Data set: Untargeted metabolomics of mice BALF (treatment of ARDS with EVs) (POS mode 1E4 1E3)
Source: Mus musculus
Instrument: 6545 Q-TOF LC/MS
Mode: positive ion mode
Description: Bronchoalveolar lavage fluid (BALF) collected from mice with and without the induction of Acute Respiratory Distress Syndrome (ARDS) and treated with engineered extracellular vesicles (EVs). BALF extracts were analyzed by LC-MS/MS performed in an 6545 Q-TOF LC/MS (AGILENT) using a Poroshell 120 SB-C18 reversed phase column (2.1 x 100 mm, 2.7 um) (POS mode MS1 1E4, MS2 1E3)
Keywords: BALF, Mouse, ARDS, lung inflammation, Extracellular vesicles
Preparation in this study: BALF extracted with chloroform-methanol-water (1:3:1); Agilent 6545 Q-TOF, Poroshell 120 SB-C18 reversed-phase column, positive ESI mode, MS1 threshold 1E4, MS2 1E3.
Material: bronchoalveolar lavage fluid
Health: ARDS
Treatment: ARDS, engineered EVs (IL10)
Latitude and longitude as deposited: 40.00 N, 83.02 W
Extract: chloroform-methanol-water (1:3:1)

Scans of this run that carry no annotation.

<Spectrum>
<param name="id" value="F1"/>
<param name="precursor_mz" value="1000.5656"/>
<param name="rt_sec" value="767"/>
<mzs>998.9669 1000.5684</mzs>
<intensities>1 100</intensities>
</Spectrum>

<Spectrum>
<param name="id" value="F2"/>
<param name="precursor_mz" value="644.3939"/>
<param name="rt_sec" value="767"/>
<mzs>80.0561 89.0577 105.0689 133.0847 177.1104 178.1165 199.0924 199.1275 265.1543 270.8393 271.1731 283.1704 309.1897 507.2899 535.0051 568.8544 591.3754 608.7063 612.1514 621.9078 624.3834 629.7137 633.3848 637.9457 638.0261 638.3909 638.7269 639.0405 639.4893 639.9801 640.1052 641.6880 644.3925</mzs>
<intensities>2 8 3 8 6 2 2 3 3 2 3 2 3 2 5 2 2 3 4 4 2 3 4 4 2 2 2 2 4 4 4 3 100</intensities>
</Spectrum>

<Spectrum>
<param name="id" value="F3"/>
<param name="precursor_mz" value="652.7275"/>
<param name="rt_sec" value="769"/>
<mzs>80.0553 87.0456 89.0612 124.0831 133.0870 134.0861 139.0708 155.0932 168.1109 177.1135 199.1234 215.1289 221.1436 243.1519 265.1610 284.1764 287.1738 339.1696 397.7437 463.2801 485.3036 529.3162 544.6661 552.3787 600.3175 603.3588 652.7287</mzs>
<intensities>1 1 1 1 2 1 1 1 1 1 1 1 1 4 1 1 1 1 1 1 1 1 1 1 1 1 100</intensities>
</Spectrum>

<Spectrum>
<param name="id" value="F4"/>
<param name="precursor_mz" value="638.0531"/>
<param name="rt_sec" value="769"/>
<mzs>89.0568 102.0673 133.0854 177.1123 199.1211 221.1398 243.1527 265.1620 294.8210 441.2676 462.2673 463.7756 529.3165 551.8254 595.3610 608.0115 638.0511</mzs>
<intensities>1 1 1 3 1 2 1 3 1 1 1 1 1 1 1 1 100</intensities>
</Spectrum>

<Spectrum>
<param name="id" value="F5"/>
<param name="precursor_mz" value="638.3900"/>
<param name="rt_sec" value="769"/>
<mzs>89.0595 131.0691 133.0864 155.0990 168.1042 177.1114 203.1279 221.1388 243.1526 264.1523 265.1675 309.1887 324.1773 331.2037 353.2189 455.9464 463.2808 499.9688 507.2972 507.8087 529.8224 542.3223 572.3048 596.3605 603.3548 634.8564 638.3864</mzs>
<intensities>2 1 3 1 1 2 1 2 2 1 2 1 1 1 2 1 2 1 1 1 1 1 1 1 1 1 100</intensities>
</Spectrum>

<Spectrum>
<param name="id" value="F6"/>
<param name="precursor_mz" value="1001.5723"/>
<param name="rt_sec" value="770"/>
<mzs>1000.2551 1001.0701 1001.2225 1001.3372 1001.4382 1001.5717 1001.8112 1001.9379</mzs>
<intensities>1 100 5 1 1 65 1 1</intensities>
</Spectrum>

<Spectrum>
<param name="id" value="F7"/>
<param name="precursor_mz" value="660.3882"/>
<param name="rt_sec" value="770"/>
<mzs>87.0447 89.0584 133.0876 177.1113 178.1137 221.1398 243.1488 254.1400 265.1588 276.1514 287.1692 289.1642 298.1678 301.8455 506.9731 601.9441 611.9758 654.2481 657.3577 657.4380 657.7268 660.3889</mzs>
<intensities>1 1 2 1 1 1 2 1 1 1 1 1 1 1 1 1 1 1 1 1 1 100</intensities>
</Spectrum>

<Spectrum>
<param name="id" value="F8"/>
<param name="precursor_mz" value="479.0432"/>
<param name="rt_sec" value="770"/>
<mzs>102.0673 124.0794 133.0710 133.0842 177.1122 178.1160 199.1261 221.1416 235.8186 243.1498 265.1610 279.8410 280.1773 287.1770 309.1894 310.1918 323.8669 324.1973 331.2042 353.2184 371.2285 375.2242 397.2445 441.2751 455.9476 479.0432</mzs>
<intensities>3 1 2 3 5 2 2 2 2 5 6 1 3 2 2 2 1 2 2 1 1 1 1 2 1 100</intensities>
</Spectrum>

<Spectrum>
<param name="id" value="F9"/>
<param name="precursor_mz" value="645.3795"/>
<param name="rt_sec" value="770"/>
<mzs>89.0584 90.0629 166.0823 177.1107 221.1341 254.1397 298.1704 345.9883 353.7210 434.7043 443.2844 507.7990 556.7476 616.3458 638.0043 639.3646 640.0495 642.1332 645.3802</mzs>
<intensities>3 1 1 1 2 2 1 1 1 1 1 1 1 1 1 1 2 2 100</intensities>
</Spectrum>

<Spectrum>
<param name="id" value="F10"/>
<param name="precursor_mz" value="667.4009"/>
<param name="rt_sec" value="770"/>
<mzs>87.0441 89.0579 117.0915 133.0867 177.1108 210.1099 221.1380 235.7890 236.1454 243.1506 265.1613 397.2456 415.3965 419.2561 455.9062 544.3309 553.9790 573.3439 603.3348 633.2641 634.5723 638.0524 661.3922 663.6358 665.3246 667.4011</mzs>
<intensities>1 1 1 2 1 1 3 1 1 1 1 1 1 1 1 1 1 1 1 1 1 1 1 1 1 100</intensities>
</Spectrum>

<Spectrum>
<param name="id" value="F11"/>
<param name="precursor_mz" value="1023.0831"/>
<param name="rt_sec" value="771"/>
<mzs>934.9866 1011.1346 1017.7655 1023.0826</mzs>
<intensities>1 1 1 100</intensities>
</Spectrum>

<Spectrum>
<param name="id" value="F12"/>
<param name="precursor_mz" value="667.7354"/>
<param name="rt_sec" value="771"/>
<mzs>80.0544 87.0446 89.0608 102.0708 117.0885 124.0819 133.0844 155.0975 168.1059 177.1106 199.1255 221.1378 232.1344 235.7951 243.1519 250.8023 265.1638 294.8484 323.8657 353.1929 419.2512 421.2310 507.3058 529.8271 551.3380 552.3319 558.6408 571.3355 610.6105 632.3907 663.2325 667.7350</mzs>
<intensities>1 1 1 1 1 1 3 1 1 2 3 6 1 1 2 1 3 1 1 1 1 1 1 1 1 1 1 1 1 1 1 100</intensities>
</Spectrum>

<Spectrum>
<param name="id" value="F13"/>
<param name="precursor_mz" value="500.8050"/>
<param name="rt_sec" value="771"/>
<mzs>89.0589 102.0658 133.0864 155.0954 168.1088 177.1114 199.1226 221.1386 243.1213 243.1490 265.1638 279.8382 287.1785 309.1926 310.1579 323.8668 331.2104 339.2046 353.2148 353.8793 362.3893 366.2167 368.9610 392.1582 411.9105 412.2582 416.2586 455.9393 456.2755 496.0339 500.8033</mzs>
<intensities>1 2 2 1 1 3 1 6 1 4 4 1 1 3 1 3 1 1 1 1 1 1 1 1 1 1 1 1 1 1 100</intensities>
</Spectrum>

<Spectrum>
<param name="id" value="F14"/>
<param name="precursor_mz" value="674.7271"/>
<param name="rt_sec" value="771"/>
<mzs>134.0863 166.0945 177.1120 265.1636 305.1311 397.2382 430.2482 441.2392 509.9086 558.8875 594.9185 621.7317 645.7168 653.3678 654.8815 663.3577 668.3682 674.7240</mzs>
<intensities>1 1 1 1 1 1 1 1 1 1 1 1 1 1 1 1 1 100</intensities>
</Spectrum>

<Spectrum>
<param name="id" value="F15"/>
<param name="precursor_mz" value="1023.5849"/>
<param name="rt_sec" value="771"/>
<mzs>991.5864 1019.7504 1021.4421 1021.7230 1023.5828</mzs>
<intensities>1 1 1 1 100</intensities>
</Spectrum>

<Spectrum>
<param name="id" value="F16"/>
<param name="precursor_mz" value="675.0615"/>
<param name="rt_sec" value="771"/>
<mzs>89.0571 102.0651 133.0840 166.0920 177.1146 199.0934 221.1065 223.1535 232.1295 254.1382 287.1857 371.2217 375.2215 478.2745 551.6630 566.3372 631.7620 660.7256 669.0613 673.4610 675.0580</mzs>
<intensities>1 1 1 1 1 1 1 1 2 2 1 1 1 1 1 1 1 1 2 1 100</intensities>
</Spectrum>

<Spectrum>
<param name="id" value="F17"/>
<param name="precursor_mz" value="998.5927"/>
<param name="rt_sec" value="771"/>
<mzs>850.6996 968.2175 989.5568 993.5308 998.5939</mzs>
<intensities>1 1 1 2 100</intensities>
</Spectrum>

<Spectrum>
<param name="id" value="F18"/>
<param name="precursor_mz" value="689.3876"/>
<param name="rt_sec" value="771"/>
<mzs>89.0593 203.1086 242.1164 243.1114 537.7178 596.9712 641.0694 673.6799 674.6988 680.2056 684.6880 684.8704 686.9807 687.4520 689.3875</mzs>
<intensities>1 1 1 1 1 1 1 1 1 2 2 2 1 2 100</intensities>
</Spectrum>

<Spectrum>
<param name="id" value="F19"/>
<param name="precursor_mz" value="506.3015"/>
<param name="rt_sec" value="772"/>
<mzs>89.0587 103.0666 133.0847 177.1109 188.1044 221.1353 237.1322 245.1218 254.1440 265.1594 298.1657 301.8401 314.6892 316.8547 317.1866 332.1592 345.8693 353.2326 375.2266 389.8904 391.9713 419.2473 464.7185 501.0573 501.3065 501.5562 506.3004</mzs>
<intensities>2 1 2 2 1 2 2 2 1 1 2 2 2 2 2 2 1 2 1 2 1 3 1 3 4 3 100</intensities>
</Spectrum>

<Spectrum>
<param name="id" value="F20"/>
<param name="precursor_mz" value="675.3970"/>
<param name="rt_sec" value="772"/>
<mzs>80.0536 89.0576 133.0877 144.0763 177.1111 188.0986 199.1262 210.1116 243.1534 245.1398 276.1582 287.1812 289.1578 562.8257 566.3404 600.9109 645.7160 660.3987 663.7982 666.5400 671.9417 672.0667 673.0201 673.1234 673.7937 675.3939</mzs>
<intensities>2 2 4 1 2 1 3 1 2 1 2 1 1 1 2 1 1 1 2 2 2 1 2 1 2 100</intensities>
</Spectrum>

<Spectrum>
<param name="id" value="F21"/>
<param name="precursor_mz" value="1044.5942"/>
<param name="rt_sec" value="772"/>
<mzs>922.8930 1032.2958 1038.9407 1042.0560 1044.5925</mzs>
<intensities>1 1 1 1 100</intensities>
</Spectrum>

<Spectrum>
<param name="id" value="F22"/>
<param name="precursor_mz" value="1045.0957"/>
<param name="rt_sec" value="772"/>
<mzs>1022.0748 1045.0955</mzs>
<intensities>1 100</intensities>
</Spectrum>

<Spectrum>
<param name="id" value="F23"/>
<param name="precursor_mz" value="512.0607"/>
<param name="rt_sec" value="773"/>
<mzs>89.0586 133.0868 177.1090 199.1233 221.1370 243.1533 265.1628 279.8397 287.1763 309.1886 310.1941 324.9303 331.8640 353.2106 382.9044 397.2384 411.9200 412.2506 427.2536 455.9415 498.7898 500.3015 503.3000 506.7901 507.2837 512.0621</mzs>
<intensities>3 2 4 2 6 4 2 2 2 3 1 1 1 1 1 1 2 2 1 2 1 1 1 1 1 100</intensities>
</Spectrum>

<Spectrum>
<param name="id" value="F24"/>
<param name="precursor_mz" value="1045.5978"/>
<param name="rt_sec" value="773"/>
<mzs>56.9212 815.4277 1045.5980</mzs>
<intensities>1 1 100</intensities>
</Spectrum>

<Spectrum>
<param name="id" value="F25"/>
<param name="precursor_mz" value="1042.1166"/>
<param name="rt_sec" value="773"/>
<mzs>133.0879 847.6085 965.7835 1012.1172 1012.6062 1033.6014 1038.6459 1039.5059 1042.1155</mzs>
<intensities>1 1 1 1 1 1 1 2 100</intensities>
</Spectrum>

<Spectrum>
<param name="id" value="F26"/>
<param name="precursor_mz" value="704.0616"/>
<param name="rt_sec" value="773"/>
<mzs>188.0991 251.1343 336.7753 649.2079 687.4288 689.0775 689.3820 698.6433 700.3751 700.7054 704.0629</mzs>
<intensities>1 1 1 1 1 1 1 1 1 1 100</intensities>
</Spectrum>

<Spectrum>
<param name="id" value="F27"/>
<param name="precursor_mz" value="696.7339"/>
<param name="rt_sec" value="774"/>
<mzs>73.0661 89.0595 90.0643 113.0616 177.1116 188.1030 210.1156 235.1147 243.1527 265.1312 298.1678 309.1852 407.2183 529.6347 553.0958 557.6656 560.1270 573.6495 638.3566 663.8154 667.3765 681.3746 681.4401 681.7332 682.0592 689.3832 689.7363 692.0532 692.3168 694.5690 695.1594 696.7335</mzs>
<intensities>2 1 1 1 1 1 1 2 1 1 1 1 1 1 1 1 1 1 1 2 1 1 1 1 1 1 2 2 2 2 2 100</intensities>
</Spectrum>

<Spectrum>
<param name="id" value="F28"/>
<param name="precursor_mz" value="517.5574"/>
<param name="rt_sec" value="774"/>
<mzs>73.0649 89.0604 102.0645 133.0843 166.0922 177.1115 199.1251 221.1341 235.8117 243.1526 265.1687 272.8195 310.1903 323.8638 331.1946 336.6980 364.2044 398.0135 398.1315 403.2414 419.9178 447.2718 512.3072 512.5634 512.7880 513.0576 514.3602 515.0306 517.5573</mzs>
<intensities>1 4 1 3 1 3 2 3 2 4 1 1 1 1 5 1 1 1 1 2 2 1 1 2 1 3 1 1 100</intensities>
</Spectrum>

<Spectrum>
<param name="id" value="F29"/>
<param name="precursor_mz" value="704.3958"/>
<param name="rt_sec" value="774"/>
<mzs>300.1857 507.2727 614.1952 628.6555 646.4292 663.4604 695.0876 697.5804 701.3161 704.3983</mzs>
<intensities>1 1 1 1 1 1 1 1 1 100</intensities>
</Spectrum>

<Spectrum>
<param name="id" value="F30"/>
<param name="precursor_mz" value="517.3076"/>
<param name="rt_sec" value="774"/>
<mzs>89.0604 133.0852 190.1224 199.1246 210.1183 221.1411 223.1472 243.1525 251.8087 287.1743 287.6883 298.1715 301.8452 302.1740 331.1962 345.2186 357.7228 389.8848 395.8762 404.9082 420.9219 424.7472 433.9249 495.0304 501.1299 506.5537 512.0662 512.3115 512.5613 512.8160 513.3131 517.3063</mzs>
<intensities>1 3 2 2 2 2 1 3 1 2 1 1 1 1 1 2 2 1 2 1 1 1 2 2 1 1 1 3 1 3 1 100</intensities>
</Spectrum>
